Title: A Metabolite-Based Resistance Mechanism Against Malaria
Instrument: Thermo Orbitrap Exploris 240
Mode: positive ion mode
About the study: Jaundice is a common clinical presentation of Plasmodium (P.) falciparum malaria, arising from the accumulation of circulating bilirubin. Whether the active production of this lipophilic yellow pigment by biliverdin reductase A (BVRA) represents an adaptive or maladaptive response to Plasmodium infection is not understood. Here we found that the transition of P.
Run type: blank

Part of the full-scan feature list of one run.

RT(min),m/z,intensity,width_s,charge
3.52,392.373,1.3e4,82,-
3.52,284.178,1.1e4,19,-
3.52,300.228,1.1e4,14,-
3.52,382.243,1.0e4,37,-
3.53,211.169,1.1e4,16,-
3.55,332.206,1.3e4,136,-
3.55,482.368,1.1e4,49,-
3.55,170.128,1.0e4,12,-
3.56,364.305,1.2e4,12,-
3.56,128.107,1.0e4,25,-
3.58,146.117,2.0e4,23,-
3.58,330.227,1.1e4,9,-
3.58,284.961,1.0e4,14,-
3.58,112.018,1.0e4,31,-
3.59,502.849,1.7e4,13,-
3.61,279.180,1.0e4,24,-
3.61,185.128,9.6e3,13,-
3.62,148.114,1.3e4,13,-
3.66,203.971,1.0e4,11,-
3.66,81.045,9.8e3,18,-
3.67,652.410,1.3e4,51,-
3.67,233.913,1.2e4,101,-
3.67,127.123,1.0e4,6,-
3.69,316.211,1.4e4,94,-
3.69,269.258,1.1e4,32,-
3.70,376.232,1.3e4,25,-
3.70,128.107,1.2e4,6,-
3.70,135.080,1.1e4,9,-
3.70,338.217,1.0e4,12,-
3.70,393.297,1.0e4,16,-
3.72,502.347,2.4e4,25,-
3.72,130.097,1.6e4,20,-
3.72,568.386,1.3e4,11,-
3.72,102.055,1.2e4,101,-
3.72,228.159,1.2e4,7,-
3.72,283.274,1.1e4,26,-
3.72,311.209,1.0e4,11,-
3.72,682.485,9.7e3,14,-
3.73,281.195,1.5e4,261,-
3.73,344.242,1.1e4,10,-
3.73,76.075,1.0e4,47,-
3.75,322.258,1.3e4,107,-
3.75,284.331,1.3e4,170,-
3.75,448.362,1.1e4,54,-
3.75,391.341,9.9e3,33,-
3.76,272.185,1.2e4,36,-
3.76,426.269,1.2e4,46,-
3.76,364.232,1.1e4,62,-
3.78,332.319,2.3e4,31,-
3.78,183.078,1.4e4,162,-
3.78,79.989,1.1e4,7,-
3.78,296.206,1.0e4,49,-
3.79,324.238,1.6e4,194,-
3.79,420.270,1.0e4,9,-
3.81,607.948,1.1e4,12,-
3.81,327.381,9.9e3,30,-
3.82,74.097,1.9e4,6,-
3.82,546.875,1.1e4,14,-
3.86,258.170,1.2e4,10,-
3.86,229.271,1.2e4,33,-
3.86,242.175,1.0e4,8,-
3.87,401.262,1.1e4,10,-
3.89,221.169,4.6e4,28,2
3.89,412.290,1.2e4,11,-
3.90,416.373,1.2e4,33,-
3.90,422.347,1.0e4,30,-
3.92,360.201,1.8e4,30,-
3.92,484.383,1.1e4,21,-
3.93,447.342,1.7e4,165,-
3.93,112.018,1.4e4,41,-
3.93,215.175,1.0e4,18,-
3.95,332.318,2.3e4,16,-
3.95,71.060,1.5e4,20,-
3.95,342.212,1.2e4,42,-
3.95,224.988,1.2e4,12,-
3.96,173.117,2.2e4,239,-
3.96,284.178,1.2e4,28,-
3.96,320.206,1.1e4,39,-
3.96,210.111,1.1e4,14,-
3.96,81.045,1.0e4,7,-
3.98,126.055,1.2e4,125,-
3.98,268.175,1.2e4,70,-
3.98,314.268,1.1e4,46,-
3.98,423.274,1.1e4,18,-
3.98,335.278,1.0e4,10,-
3.99,485.358,2.2e4,28,-
3.99,236.164,1.2e4,51,-
3.99,453.325,1.1e4,15,-
3.99,274.164,1.0e4,45,-
4.01,268.104,1.1e4,24,-
4.02,79.990,1.2e4,6,-
4.02,238.004,1.0e4,16,-
4.04,445.288,1.2e4,9,-
4.04,312.253,1.2e4,14,-
4.04,261.111,9.7e3,7,-
4.06,332.318,2.3e4,18,-
4.06,230.247,1.3e4,110,-
4.06,344.242,1.1e4,11,-
4.06,178.035,1.1e4,34,-
4.06,327.381,1.0e4,8,-
4.10,248.143,1.2e4,14,-
4.10,101.059,1.0e4,28,-
4.12,477.309,1.3e4,86,-
4.12,244.227,1.1e4,19,-
4.12,484.347,1.0e4,22,-
4.13,327.201,1.3e4,100,-
4.13,102.055,1.2e4,19,-
4.13,187.981,1.1e4,30,-
4.15,111.519,5.1e4,237,-
4.15,688.519,1.5e4,94,-
4.15,398.274,1.2e4,97,-
4.15,99.091,1.1e4,50,-
4.15,709.496,1.1e4,9,-
4.15,283.274,1.1e4,7,-
4.15,284.961,1.0e4,14,-
4.16,332.318,2.4e4,14,-
4.16,160.133,2.1e4,19,-
4.16,702.534,1.3e4,20,-
4.16,332.348,1.1e4,18,-
4.16,137.046,1.1e4,62,-
4.18,134.117,4.6e4,27,-
4.18,181.170,1.4e4,338,-
4.18,214.143,1.3e4,42,-
4.18,601.470,1.2e4,102,-
4.19,127.072,3.2e4,23,-
4.19,258.170,1.2e4,12,-
4.19,185.128,1.1e4,12,-
4.19,297.242,1.0e4,25,-
4.19,342.247,9.7e3,29,-
4.19,177.112,9.7e3,18,-
4.19,446.259,9.6e3,5,-
4.21,201.975,3.4e4,13,-
4.21,412.290,1.2e4,51,-
4.21,249.206,1.1e4,23,-
4.21,211.169,1.0e4,15,-
4.23,202.973,3.8e4,10,-
4.23,319.284,3.5e4,304,-
4.23,203.971,1.8e4,9,-
4.23,210.112,1.5e4,15,-
4.23,421.335,1.0e4,29,-
4.26,192.976,1.2e4,19,-
4.26,393.297,1.2e4,32,-
4.26,112.050,9.6e3,8,-
4.27,304.310,9.9e3,7,-
4.30,210.112,1.5e4,5,-
4.30,328.196,1.4e4,55,-
4.30,195.138,1.0e4,44,-
4.32,354.311,1.2e4,63,-
4.32,568.386,1.1e4,44,-
4.32,136.112,9.9e3,9,-
4.36,312.237,1.4e4,101,-
4.36,426.269,1.3e4,44,-
4.36,304.288,1.0e4,80,-
4.36,144.138,1.0e4,8,-
4.36,344.207,9.7e3,5,-
4.36,135.080,9.7e3,23,-
4.38,91.006,1.6e4,54,-
4.38,270.191,1.4e4,297,-
4.38,832.239,1.3e4,61,-
4.41,365.345,1.3e4,152,-
4.43,255.206,1.2e4,74,-
4.43,311.209,1.2e4,29,-
4.43,180.138,1.0e4,28,-
4.44,152.107,1.1e4,43,-
4.46,255.159,1.0e4,31,-
4.47,332.318,2.3e4,41,-
4.47,287.146,1.6e4,127,-
4.47,304.175,1.5e4,168,-
4.47,238.004,1.2e4,37,-
4.47,149.128,1.2e4,12,-
4.47,376.324,9.8e3,20,-
4.47,304.289,9.7e3,16,-
4.49,314.217,1.3e4,139,-
4.49,382.243,1.2e4,37,-
4.49,60.055,1.2e4,25,-
4.50,299.182,1.7e4,91,-
4.50,90.976,1.3e4,45,-
4.50,268.104,1.2e4,26,-
4.52,433.283,1.5e4,300,-
4.52,210.112,1.5e4,12,-
4.52,134.098,1.4e4,12,-
4.52,224.988,1.1e4,11,-
4.52,324.882,1.0e4,5,-
4.53,326.217,1.0e4,10,-
4.55,276.195,2.6e4,261,-
4.55,423.274,1.5e4,17,-
4.55,190.957,1.3e4,64,-
4.55,131.081,1.1e4,21,-
4.55,223.216,1.1e4,14,-
4.55,269.258,1.1e4,39,-
4.55,528.410,1.0e4,7,-
4.56,498.399,1.3e4,241,-
4.56,482.368,1.1e4,15,-
4.58,402.233,1.6e4,256,-
4.58,248.143,1.3e4,22,-
4.58,213.159,1.3e4,76,-
4.58,273.167,1.1e4,17,-
4.59,146.117,2.3e4,24,-
4.59,207.159,1.3e4,32,-
4.61,210.135,2.1e4,100,-
4.61,453.324,1.3e4,12,-
4.61,378.357,1.2e4,16,-
4.61,233.913,1.0e4,7,-
4.62,179.118,1.5e4,230,-
4.62,652.410,1.3e4,8,-
4.62,188.957,1.3e4,122,-
4.66,210.111,1.6e4,10,-
4.66,340.232,1.4e4,110,-
4.66,258.169,1.2e4,30,-
4.66,702.535,1.1e4,76,-
4.66,320.206,1.1e4,12,-
4.66,364.305,9.7e3,13,-
4.67,275.110,1.9e4,63,-
4.67,172.101,1.5e4,4,-
4.67,169.097,1.2e4,181,-
4.67,186.148,1.2e4,27,-
4.67,484.383,1.1e4,30,-
4.67,186.112,1.1e4,20,-
4.67,401.262,1.1e4,16,-
4.67,81.045,1.0e4,13,-
4.69,249.206,9.7e3,5,-
4.70,333.913,1.3e4,42,-
4.72,272.233,3.8e4,137,-
4.72,125.097,1.3e4,8,-
4.72,183.099,1.3e4,100,-
4.72,216.170,1.0e4,7,-
4.73,172.100,2.3e4,19,-
4.73,688.519,1.4e4,43,-
4.73,103.131,1.2e4,17,-
4.73,284.961,1.2e4,9,-
4.73,394.316,1.2e4,132,-
4.73,187.981,1.1e4,27,-
4.75,222.112,1.3e4,33,-
4.75,502.849,1.2e4,37,-
4.75,206.138,1.2e4,11,-
4.76,264.002,1.2e4,13,-
4.76,364.232,1.1e4,52,-
4.78,197.128,1.2e4,11,-
4.78,151.035,1.0e4,7,-
4.78,335.278,1.0e4,8,-
4.79,721.505,3.4e4,66,1
4.79,286.982,1.7e4,20,-
4.79,382.243,1.2e4,16,-
4.81,162.112,1.8e4,28,-
4.81,109.101,1.4e4,69,-
4.81,343.331,1.3e4,4,-
4.81,255.206,1.2e4,27,-
4.81,255.195,1.2e4,190,-
4.81,376.232,1.1e4,9,-
4.81,268.175,1.0e4,23,-
4.81,186.148,1.0e4,10,-
4.82,184.144,2.8e4,54,-
4.82,253.128,1.6e4,130,-
4.82,163.133,1.4e4,43,-
4.82,359.217,1.2e4,17,-
4.82,228.159,1.1e4,7,-
4.84,342.311,3.8e4,55,-
4.84,155.080,3.2e4,17,-
4.84,141.113,1.0e4,19,-
4.84,393.297,9.8e3,5,-
4.85,708.493,5.3e4,78,-
4.85,331.118,3.9e4,137,-
4.85,125.097,2.4e4,8,-
4.85,231.083,1.9e4,42,-
4.85,541.449,1.2e4,35,-
4.85,128.107,1.0e4,27,-
4.87,166.086,5.2e4,32,-
4.87,172.111,5.0e4,16,-
4.87,196.106,1.6e4,15,-
4.87,214.143,1.4e4,89,-
4.87,360.237,1.2e4,11,-
4.87,215.175,1.1e4,21,-
4.87,120.081,1.1e4,17,-
4.87,192.138,9.8e3,15,-
4.88,172.102,3.6e4,11,-
4.88,399.124,1.9e4,14,-
4.88,170.128,1.7e4,79,-
4.88,501.362,1.6e4,11,-
4.88,137.069,1.6e4,19,-
4.88,232.044,1.5e4,5,-
4.88,410.347,1.5e4,165,-
4.88,276.026,1.5e4,17,-
4.88,297.011,1.3e4,11,-
4.88,387.296,1.3e4,14,-
4.88,343.295,1.2e4,17,-
4.88,102.055,1.1e4,31,-
4.88,500.378,1.0e4,5,-
4.88,109.075,1.0e4,17,-
4.90,274.031,3.6e4,18,-
4.90,275.029,2.9e4,17,-
4.90,223.154,2.3e4,266,-
4.90,403.291,1.6e4,39,-
4.90,169.084,1.4e4,7,-
4.90,185.128,1.2e4,70,-
4.90,152.107,1.2e4,23,-
4.90,248.143,1.0e4,14,-
4.92,125.097,2.3e4,6,-
4.92,332.319,2.1e4,44,-
4.92,282.221,2.0e4,245,-
4.92,315.058,1.8e4,19,-
4.92,306.027,1.7e4,25,-
4.92,430.363,1.6e4,57,-
4.92,265.000,1.3e4,16,-
4.92,354.311,1.2e4,64,-
4.92,358.306,1.0e4,5,-
4.92,199.999,9.6e3,16,-
4.93,198.160,3.2e4,42,-
4.93,272.185,1.2e4,16,-
4.93,209.201,1.2e4,60,-
4.93,109.101,1.2e4,33,-
4.93,370.294,1.1e4,9,-
4.93,270.050,1.0e4,7,-
4.93,302.956,9.6e3,6,-
4.95,148.097,2.5e4,13,-
4.95,212.106,2.4e4,35,-
4.95,169.133,1.7e4,530,-
4.95,144.102,1.4e4,5,-
4.95,201.159,1.3e4,65,-
4.95,446.259,1.3e4,48,-
4.95,394.345,1.3e4,47,-
4.95,131.081,1.2e4,9,-
4.95,182.981,1.2e4,90,-
4.96,172.112,4.0e4,9,-
4.96,384.771,2.4e4,50,-
4.96,225.159,1.4e4,81,-
4.96,234.221,1.4e4,82,-
4.96,326.217,1.1e4,11,-
4.96,269.258,1.1e4,51,-
4.96,312.326,1.1e4,12,-
4.96,177.112,1.0e4,10,-
4.98,709.496,1.5e4,58,-
4.98,263.081,1.4e4,127,-
4.98,117.066,9.7e3,11,-
4.99,155.106,2.5e4,279,-
4.99,186.112,1.5e4,107,-
4.99,601.470,1.1e4,52,-
4.99,468.375,1.1e4,18,-
4.99,215.175,1.1e4,25,-
4.99,356.264,1.1e4,17,-
4.99,349.294,9.9e3,6,-
5.01,453.324,1.1e4,7,-
5.01,363.212,1.1e4,9,-
5.02,120.102,3.5e4,54,-
5.02,396.358,1.9e4,144,-
5.02,311.209,1.0e4,8,-
5.04,332.318,2.1e4,31,-
5.04,332.206,1.2e4,33,-
5.05,351.212,1.2e4,31,-
5.05,284.331,1.2e4,12,-
5.05,365.345,1.0e4,8,-
5.05,62.048,9.7e3,13,-
5.07,324.237,1.3e4,141,-
5.07,248.143,1.0e4,7,-
5.07,101.059,1.0e4,46,-
5.08,89.071,7.1e4,17,-
5.08,385.298,1.3e4,73,-
5.08,310.230,1.2e4,90,-
5.08,296.170,1.2e4,14,-
5.08,320.206,1.1e4,10,-
5.11,273.039,1.9e4,17,-
5.11,327.201,1.2e4,67,-
5.11,312.237,1.2e4,42,-
5.11,138.122,1.1e4,6,-
5.11,114.127,1.1e4,8,-
5.11,322.258,1.1e4,42,-
5.11,81.044,1.0e4,16,-
5.11,412.290,1.0e4,19,-
5.11,338.217,1.0e4,10,-
5.11,286.958,9.9e3,14,-
5.11,255.159,9.9e3,4,-
5.13,91.006,1.5e4,35,-
5.13,243.182,1.3e4,18,-
5.13,477.309,1.1e4,82,-
5.13,279.997,1.0e4,7,-
5.13,284.961,9.7e3,30,-
5.14,282.070,3.2e4,17,-
5.14,389.320,1.8e4,76,-
5.14,399.250,1.5e4,95,-
5.14,420.270,1.4e4,60,-
5.14,258.170,1.2e4,91,-
5.14,284.066,1.2e4,15,-
5.14,196.144,1.1e4,23,-
5.14,236.164,1.1e4,21,-
5.14,243.039,9.6e3,9,-
5.16,91.107,1.5e4,17,-
5.16,137.046,1.1e4,9,-
5.16,652.410,1.0e4,14,-
5.18,272.042,1.3e4,16,-
5.18,213.159,1.1e4,29,-
5.18,357.238,1.0e4,15,-
5.18,195.137,9.8e3,12,-
5.18,332.347,9.6e3,9,-
5.19,291.084,1.2e4,11,-
5.19,453.324,1.1e4,19,-
5.19,546.875,9.9e3,9,-
5.22,311.209,1.1e4,33,-
5.22,365.345,1.0e4,39,-
5.22,225.196,1.0e4,16,-
5.24,340.232,1.1e4,20,-
5.24,328.232,1.0e4,17,-
